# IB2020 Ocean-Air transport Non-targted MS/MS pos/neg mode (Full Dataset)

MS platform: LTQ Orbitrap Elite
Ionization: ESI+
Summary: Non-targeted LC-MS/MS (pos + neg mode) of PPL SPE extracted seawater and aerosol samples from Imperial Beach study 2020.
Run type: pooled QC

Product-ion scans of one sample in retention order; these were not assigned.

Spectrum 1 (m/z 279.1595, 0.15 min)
279.160 100 / 187.000 47 / 182.844 54 / 169.155 37 / 153.091 40 / 152.022 42 / 143.055 48 / 131.918 35 / 127.126 42 / 89.117 34

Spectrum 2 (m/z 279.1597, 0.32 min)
279.158 100 / 261.111 45 / 248.767 46 / 219.057 39 / 219.035 40 / 190.154 35 / 148.005 38 / 142.819 37 / 121.164 46 / 88.006 37 / 84.995 38 / 73.914 36

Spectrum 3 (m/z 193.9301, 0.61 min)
193.930 40 / 188.924 100 / 170.973 4 / 170.913 12 / 149.060 6 / 135.044 4

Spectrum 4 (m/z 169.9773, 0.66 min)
169.977 5 / 165.004 7 / 146.993 100 / 146.961 44 / 144.997 10 / 132.979 8 / 128.950 32

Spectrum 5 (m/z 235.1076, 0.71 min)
235.106 100 / 229.928 3 / 217.161 2 / 217.085 2 / 175.076 2 / 151.039 48 / 111.053 17

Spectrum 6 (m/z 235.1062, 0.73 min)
235.106 100 / 217.122 3 / 217.087 2 / 151.039 56 / 131.974 3 / 111.053 17

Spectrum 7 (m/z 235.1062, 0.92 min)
235.107 100 / 217.121 2 / 151.039 50 / 111.053 17

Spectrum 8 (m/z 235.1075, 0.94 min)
235.107 100 / 217.121 2 / 217.086 2 / 151.039 49 / 111.053 16

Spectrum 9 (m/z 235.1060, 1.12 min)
235.106 100 / 217.123 2 / 151.039 48 / 111.053 17

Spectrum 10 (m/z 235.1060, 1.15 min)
235.106 100 / 151.039 46 / 111.053 17

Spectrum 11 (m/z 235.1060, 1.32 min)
235.106 100 / 217.123 2 / 151.039 50 / 111.053 16

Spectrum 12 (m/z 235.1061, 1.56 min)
235.107 100 / 151.039 48 / 111.053 18

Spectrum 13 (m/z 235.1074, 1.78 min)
235.106 100 / 151.039 44 / 111.053 17

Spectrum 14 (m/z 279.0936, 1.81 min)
279.094 100 / 219.056 3 / 142.962 2 / 109.100 2 / 89.974 2 / 80.948 3 / 73.065 1 / 70.079 2

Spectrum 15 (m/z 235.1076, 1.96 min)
235.107 100 / 207.054 2 / 151.039 47 / 111.053 18

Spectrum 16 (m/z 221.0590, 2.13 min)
221.060 100 / 203.143 6 / 203.107 10 / 203.072 4 / 186.090 11 / 182.839 5 / 179.107 6 / 175.113 9 / 165.091 4 / 161.133 9 / 161.096 7 / 161.060 7 / 158.060 4 / 138.152 4 / 90.977 11 / 88.921 4 / 78.076 3 / 68.051 4

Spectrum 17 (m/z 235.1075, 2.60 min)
235.106 100 / 151.039 49 / 111.053 16

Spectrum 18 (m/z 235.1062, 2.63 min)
235.106 100 / 151.039 45 / 111.053 17

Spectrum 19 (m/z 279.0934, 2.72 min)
279.093 100 / 263.304 2 / 261.148 2 / 243.139 2 / 226.134 2 / 219.057 3 / 173.933 2 / 166.087 2 / 127.981 2 / 116.971 2 / 116.963 1 / 81.069 2 / 80.948 2 / 63.989 1 / 53.942 1 / 52.954 2

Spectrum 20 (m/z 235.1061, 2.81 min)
235.107 100 / 151.039 49 / 111.053 18

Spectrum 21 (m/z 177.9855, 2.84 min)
154.969 33 / 147.065 33 / 141.888 33 / 119.086 88 / 119.049 100 / 94.052 32 / 60.905 29

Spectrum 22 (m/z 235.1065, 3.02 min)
235.107 100 / 207.053 2 / 151.039 49 / 111.053 16

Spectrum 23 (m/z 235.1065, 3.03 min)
235.107 100 / 217.123 2 / 151.039 48 / 111.053 17

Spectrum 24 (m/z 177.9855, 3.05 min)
119.085 74 / 119.048 100 / 91.054 40 / 83.971 32 / 78.092 26 / 71.092 31 / 67.076 35 / 62.889 32 / 54.053 28

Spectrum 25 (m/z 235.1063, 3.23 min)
235.106 100 / 151.039 53 / 111.053 18

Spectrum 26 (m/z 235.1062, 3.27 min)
235.107 100 / 151.039 55 / 111.053 18

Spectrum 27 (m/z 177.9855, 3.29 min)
160.076 33 / 146.049 33 / 119.086 100 / 119.049 71 / 96.966 34 / 91.054 83 / 52.034 37

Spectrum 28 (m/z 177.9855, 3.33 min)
119.880 47 / 119.085 58 / 119.049 52 / 91.054 100 / 83.887 45 / 50.999 40
